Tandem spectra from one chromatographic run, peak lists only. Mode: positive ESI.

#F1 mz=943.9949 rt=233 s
mass_to_charge = { 158.9952, 245.1023, 296.1923, 319.1826, 330.0802, 389.2349, 594.7888, 655.3760, 657.2477, 943.9992 };
height = { 9, 8, 8, 8, 11, 7, 11, 8, 12, 100 };

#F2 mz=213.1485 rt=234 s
mass_to_charge = { 125.9862, 172.9254, 195.1373 };
height = { 100, 40, 51 };

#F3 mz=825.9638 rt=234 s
mass_to_charge = { 127.0563, 161.0392, 203.0998, 245.8898, 344.1813, 404.9322, 581.9204, 660.0873, 693.9517, 825.9694 };
height = { 25, 28, 22, 38, 20, 20, 34, 20, 33, 100 };

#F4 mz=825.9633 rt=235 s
mass_to_charge = { 223.1241, 245.1086, 325.1819, 350.1431, 352.9305, 387.1744, 469.9460, 543.2068, 667.7522, 825.9727 };
height = { 29, 26, 23, 23, 23, 28, 27, 26, 24, 100 };

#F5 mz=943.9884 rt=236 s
mass_to_charge = { 183.1512, 245.1097, 280.0096, 286.0897, 438.0417, 455.2274, 653.3900, 761.3486, 781.3171, 943.9870 };
height = { 6, 7, 6, 10, 7, 7, 7, 7, 6, 100 };

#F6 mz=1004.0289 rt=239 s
mass_to_charge = { 260.1439, 347.2113, 388.2009, 481.2441, 768.6768, 779.3969, 829.3754, 869.8463, 943.9814, 945.0105 };
height = { 17, 17, 15, 16, 21, 17, 18, 15, 100, 22 };

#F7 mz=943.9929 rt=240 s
mass_to_charge = { 116.0900, 226.1015, 245.1209, 323.1218, 337.1203, 389.8581, 444.9954, 495.1749, 834.5031, 943.9816 };
height = { 18, 17, 21, 19, 13, 21, 14, 14, 13, 100 };

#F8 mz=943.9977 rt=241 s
mass_to_charge = { 230.1613, 308.1866, 310.1317, 313.1484, 344.1786, 471.7430, 654.3528, 696.2637, 890.7616, 943.9946 };
height = { 8, 7, 8, 7, 15, 8, 10, 9, 7, 100 };

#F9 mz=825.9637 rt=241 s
mass_to_charge = { 202.0337, 235.0945, 335.9138, 345.1847, 359.6661, 360.1866, 366.1252, 576.2509, 582.9302, 825.9635 };
height = { 14, 15, 15, 14, 20, 15, 14, 17, 14, 100 };

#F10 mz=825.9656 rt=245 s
mass_to_charge = { 232.9230, 243.8977, 344.1909, 345.1512, 360.1494, 467.2336, 469.9245, 509.1043, 693.9623, 825.9775 };
height = { 13, 11, 14, 14, 11, 14, 10, 12, 17, 100 };

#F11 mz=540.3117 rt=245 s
mass_to_charge = { 132.1002, 169.1300, 211.1428, 296.1987, 342.9227, 409.2132, 441.2413, 473.2746, 507.5096, 508.2772 };
height = { 33, 54, 35, 35, 37, 33, 34, 100, 35, 69 };

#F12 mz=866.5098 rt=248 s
mass_to_charge = { 279.1725, 308.1959, 342.1764, 376.2263, 391.2325, 473.2758, 474.2760, 475.2733, 572.3369, 638.3547 };
height = { 8, 6, 5, 10, 5, 100, 37, 10, 11, 6 };

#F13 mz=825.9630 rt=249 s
mass_to_charge = { 200.1349, 243.0766, 245.1201, 265.8998, 266.8650, 345.1867, 441.2552, 581.9267, 695.9578, 825.9645 };
height = { 13, 13, 17, 15, 14, 14, 16, 15, 14, 100 };

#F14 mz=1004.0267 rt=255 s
mass_to_charge = { 84.9142, 171.0827, 218.1349, 245.0783, 263.1529, 926.7982, 943.8486, 943.9922, 944.9834, 945.9720 };
height = { 17, 13, 11, 13, 12, 15, 16, 100, 18, 14 };

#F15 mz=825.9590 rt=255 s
mass_to_charge = { 167.9389, 173.0765, 243.9063, 250.8824, 348.8287, 367.7491, 469.9305, 622.6920, 764.9430, 825.9635 };
height = { 18, 21, 18, 20, 21, 17, 15, 17, 16, 100 };

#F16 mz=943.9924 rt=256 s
mass_to_charge = { 175.9940, 199.0972, 245.1147, 310.1361, 336.1212, 678.0019, 722.3197, 724.7941, 802.2960, 944.0002 };
height = { 10, 13, 10, 10, 10, 13, 12, 10, 10, 100 };

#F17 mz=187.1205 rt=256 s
mass_to_charge = { 165.1043, 187.1190 };
height = { 6, 100 };

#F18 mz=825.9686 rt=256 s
mass_to_charge = { 230.1720, 245.8940, 321.9241, 477.1856, 544.9537, 549.2457, 644.0211, 680.8905, 693.9406, 825.9750 };
height = { 12, 17, 15, 14, 11, 11, 12, 12, 11, 100 };

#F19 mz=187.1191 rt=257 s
mass_to_charge = { 146.9761, 187.1208 };
height = { 18, 100 };

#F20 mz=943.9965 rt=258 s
mass_to_charge = { 328.8272, 344.1733, 495.0222, 512.1824, 590.2325, 684.1060, 769.2118, 834.7124, 926.4951, 943.9909 };
height = { 11, 19, 10, 14, 10, 9, 11, 12, 11, 100 };

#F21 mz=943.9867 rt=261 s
mass_to_charge = { 217.1049, 269.0759, 296.9124, 396.1982, 493.0016, 657.0505, 657.9433, 751.7143, 866.7477, 943.9944 };
height = { 8, 7, 15, 9, 6, 9, 6, 8, 8, 100 };

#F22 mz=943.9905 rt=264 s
mass_to_charge = { 125.0584, 141.0527, 244.1748, 263.1537, 423.1459, 548.2821, 618.8223, 663.3456, 869.9686, 943.9875 };
height = { 9, 8, 9, 7, 5, 7, 6, 8, 5, 100 };

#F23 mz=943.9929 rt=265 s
mass_to_charge = { 195.0893, 212.1068, 317.8347, 427.0241, 546.0786, 584.0540, 627.2877, 738.1049, 811.9012, 943.9905 };
height = { 7, 6, 7, 10, 5, 7, 6, 5, 6, 100 };

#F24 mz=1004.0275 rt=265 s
mass_to_charge = { 207.0572, 352.1755, 402.0246, 514.7294, 524.6898, 698.9973, 868.9023, 943.9848, 944.9994, 946.0006 };
height = { 8, 9, 10, 8, 9, 8, 8, 100, 21, 15 };

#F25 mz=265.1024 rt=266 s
mass_to_charge = { 83.0835, 177.9672, 247.0338, 263.1579, 265.1055 };
height = { 16, 17, 15, 3, 100 };

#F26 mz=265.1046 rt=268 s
mass_to_charge = { 265.0516, 265.1043, 265.2456 };
height = { 15, 100, 19 };

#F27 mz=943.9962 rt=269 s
mass_to_charge = { 329.9690, 330.8325, 526.6350, 677.9670, 704.2075, 803.9548, 844.8599, 908.4532, 941.4705, 943.9896 };
height = { 6, 11, 11, 7, 12, 11, 10, 6, 7, 100 };

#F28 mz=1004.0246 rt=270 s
mass_to_charge = { 242.9194, 341.1391, 359.1841, 416.8744, 464.1959, 601.9270, 844.6437, 943.9896, 944.8738, 945.0003 };
height = { 9, 12, 12, 14, 14, 10, 12, 100, 14, 16 };

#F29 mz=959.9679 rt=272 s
mass_to_charge = { 217.0782, 242.1857, 365.9301, 424.4821, 513.3105, 611.1600, 914.8647, 942.0079, 958.0031, 959.9611 };
height = { 10, 10, 6, 12, 8, 11, 8, 8, 17, 100 };

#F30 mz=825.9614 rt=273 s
mass_to_charge = { 235.0267, 245.8927, 247.9345, 561.9192, 582.9172, 620.6884, 673.9311, 804.0970, 822.0182, 825.9697 };
height = { 14, 17, 15, 15, 15, 15, 16, 15, 20, 100 };

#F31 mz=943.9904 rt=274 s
mass_to_charge = { 229.1519, 261.1230, 358.8346, 451.9457, 558.8189, 726.3095, 744.6810, 822.8838, 825.9666, 943.9998 };
height = { 4, 9, 7, 5, 5, 4, 4, 4, 5, 100 };

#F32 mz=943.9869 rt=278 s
mass_to_charge = { 140.9720, 299.9215, 408.2823, 435.2005, 480.4357, 483.0232, 504.2156, 676.8666, 882.9988, 943.9920 };
height = { 8, 8, 7, 6, 7, 8, 7, 6, 7, 100 };

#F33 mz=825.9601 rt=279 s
mass_to_charge = { 120.9888, 174.7889, 279.0764, 337.9451, 350.9344, 363.7003, 444.8493, 627.2097, 779.8630, 825.9513 };
height = { 23, 17, 20, 18, 20, 28, 21, 28, 21, 100 };

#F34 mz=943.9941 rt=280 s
mass_to_charge = { 173.0839, 261.1023, 391.1280, 473.2626, 657.9584, 767.6829, 789.9836, 802.8156, 826.2396, 943.9951 };
height = { 13, 13, 14, 10, 11, 13, 14, 11, 9, 100 };

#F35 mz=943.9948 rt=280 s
mass_to_charge = { 121.0824, 355.2601, 423.3247, 480.9844, 641.8493, 725.3289, 879.2594, 901.9881, 942.4333, 943.9972 };
height = { 13, 10, 5, 11, 15, 8, 12, 6, 6, 100 };

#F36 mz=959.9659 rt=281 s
mass_to_charge = { 307.0961, 321.0382, 564.0601, 628.2396, 669.0592, 677.9684, 678.9434, 775.7408, 920.7759, 959.9664 };
height = { 19, 12, 11, 15, 10, 8, 16, 10, 12, 100 };

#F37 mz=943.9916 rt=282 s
mass_to_charge = { 129.0548, 177.1265, 177.1611, 206.1701, 267.2131, 273.0917, 365.3225, 398.9916, 635.4212, 943.9881 };
height = { 8, 12, 9, 11, 13, 8, 8, 9, 8, 100 };

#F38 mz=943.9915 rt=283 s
mass_to_charge = { 153.0581, 179.0715, 213.0720, 228.2672, 423.3591, 424.3681, 441.3604, 442.3868, 599.4050, 943.9901 };
height = { 10, 9, 10, 11, 11, 10, 10, 12, 10, 100 };

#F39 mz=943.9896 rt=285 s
mass_to_charge = { 182.1856, 214.1039, 267.9930, 309.1077, 366.1864, 433.0485, 533.8370, 709.8855, 788.2730, 943.9949 };
height = { 5, 5, 5, 4, 5, 5, 4, 6, 7, 100 };

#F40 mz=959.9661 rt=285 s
mass_to_charge = { 295.1484, 394.9405, 540.9252, 565.9466, 592.8268, 658.0027, 841.0255, 860.8791, 944.0029, 959.9619 };
height = { 15, 14, 15, 15, 13, 17, 13, 14, 13, 100 };

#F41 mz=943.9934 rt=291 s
mass_to_charge = { 229.1562, 319.0089, 475.2094, 565.9801, 591.2142, 620.8990, 682.7295, 851.1094, 862.6976, 943.9948 };
height = { 5, 5, 6, 4, 4, 7, 5, 5, 5, 100 };

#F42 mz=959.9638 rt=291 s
mass_to_charge = { 280.9851, 286.1150, 367.1088, 451.1659, 657.9790, 758.6656, 826.9844, 926.2888, 957.9937, 959.9749 };
height = { 15, 18, 17, 12, 11, 12, 11, 13, 23, 100 };

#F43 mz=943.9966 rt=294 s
mass_to_charge = { 219.1788, 342.2360, 387.0670, 421.3444, 435.2330, 662.8443, 675.0080, 883.0610, 900.0919, 943.9871 };
height = { 11, 10, 7, 6, 8, 8, 10, 10, 11, 100 };

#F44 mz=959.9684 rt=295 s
mass_to_charge = { 125.0602, 245.0973, 299.0485, 336.1404, 392.8683, 414.1315, 454.9190, 545.9600, 958.0275, 959.9643 };
height = { 15, 14, 14, 11, 10, 9, 10, 12, 10, 100 };

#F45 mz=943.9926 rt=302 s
mass_to_charge = { 584.9701, 645.0059, 846.4791, 891.2753, 898.8019, 902.9622, 909.2495, 926.9995, 940.9788, 944.0015 };
height = { 13, 9, 4, 5, 6, 4, 8, 5, 4, 100 };

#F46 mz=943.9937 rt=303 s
mass_to_charge = { 253.1080, 385.1864, 459.6659, 522.6880, 643.7527, 676.9598, 678.9075, 705.0704, 867.0312, 943.9962 };
height = { 7, 7, 5, 8, 6, 5, 5, 6, 5, 100 };

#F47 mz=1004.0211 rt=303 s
mass_to_charge = { 343.1908, 406.9037, 553.0948, 716.9931, 943.8181, 943.9846, 944.9774, 945.0554, 946.0059, 980.9924 };
height = { 11, 9, 9, 12, 8, 100, 21, 10, 12, 9 };

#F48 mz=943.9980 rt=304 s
mass_to_charge = { 256.8284, 422.9958, 540.7262, 715.0225, 728.1293, 764.2349, 840.0367, 868.3458, 921.0149 };
height = { 89, 100, 53, 53, 18, 61, 52, 82, 35 };

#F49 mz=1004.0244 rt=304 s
mass_to_charge = { 246.0841, 268.1079, 340.9990, 377.0275, 409.8869, 496.8676, 943.8973, 943.9957, 944.8445, 945.0014 };
height = { 10, 12, 8, 9, 8, 15, 11, 100, 8, 29 };

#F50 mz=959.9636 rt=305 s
mass_to_charge = { 155.0594, 159.0923, 222.1196, 249.1179, 273.1046, 298.9555, 367.2459, 475.2290, 851.8020, 959.9650 };
height = { 20, 15, 13, 19, 15, 15, 16, 22, 12, 100 };

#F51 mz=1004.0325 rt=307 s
mass_to_charge = { 141.0530, 284.1484, 393.9567, 403.2007, 418.0056, 485.7260, 604.7180, 810.2151, 943.9857, 944.9860 };
height = { 14, 15, 10, 14, 18, 15, 14, 12, 100, 29 };

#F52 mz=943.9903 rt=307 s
mass_to_charge = { 230.1140, 285.8336, 410.7294, 444.0755, 640.9131, 653.0483, 666.6163, 734.9369, 860.9247, 944.0010 };
height = { 17, 8, 18, 11, 8, 12, 9, 10, 9, 100 };

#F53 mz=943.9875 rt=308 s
mass_to_charge = { 302.8472, 429.8124, 492.2272, 823.9933, 846.0580, 894.9340, 921.0410, 922.0277, 923.1160, 943.9892 };
height = { 10, 10, 12, 9, 7, 6, 6, 7, 7, 100 };

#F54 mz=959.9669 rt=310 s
mass_to_charge = { 397.1611, 402.7679, 450.8541, 462.1769, 525.9396, 566.9367, 621.3014, 848.9474, 957.9963, 959.9690 };
height = { 18, 22, 22, 18, 17, 20, 17, 23, 28, 100 };

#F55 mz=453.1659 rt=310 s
mass_to_charge = { 249.0503, 274.9089, 310.1512, 331.2201, 339.1985, 436.5251, 453.1682 };
height = { 4, 6, 7, 13, 8, 3, 100 };

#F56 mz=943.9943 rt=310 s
mass_to_charge = { 309.0126, 437.2004, 616.2459, 652.0833, 747.3487, 900.0084, 908.7580, 943.9924 };
height = { 11, 22, 8, 7, 12, 6, 5, 100 };

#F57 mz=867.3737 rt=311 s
mass_to_charge = { 217.1148, 437.1907, 438.2054, 453.1662, 454.0142, 454.0536, 454.1700, 455.1711 };
height = { 2, 6, 4, 100, 3, 2, 39, 14 };

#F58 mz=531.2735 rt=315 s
mass_to_charge = { 118.0926, 119.0850, 120.0943, 133.0667, 171.1152, 235.1514, 237.1521, 307.1003, 397.2051, 531.2723 };
height = { 8, 100, 13, 18, 7, 8, 9, 11, 8, 26 };

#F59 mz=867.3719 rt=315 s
mass_to_charge = { 219.0576, 437.1877, 453.0698, 453.1684, 454.0903, 454.1624, 455.1732, 480.9996, 610.1237, 863.1213 };
height = { 3, 5, 3, 100, 3, 19, 11, 3, 3, 2 };

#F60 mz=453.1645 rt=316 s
mass_to_charge = { 237.0819, 285.8262, 286.7159, 287.0129, 322.2103, 337.1703, 414.1235, 428.1459, 451.4551, 453.1645 };
height = { 14, 4, 14, 19, 17, 15, 13, 12, 8, 100 };

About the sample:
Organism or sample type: Staphylococcus aureus
MS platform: maXis
Study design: Staphylococcus aureus isolates were obtained from patients with atopic dermatitis, from lesional and nonlesional skin sites. Extracts were analysed by LC-MS/MS to profile the metabolites of the isolates.
Extract: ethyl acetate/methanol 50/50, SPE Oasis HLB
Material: bacterial isolate extract
Clinical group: atopic dermatitis
Dataset: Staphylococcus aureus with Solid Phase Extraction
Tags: metabolomics, LC-MS
Repository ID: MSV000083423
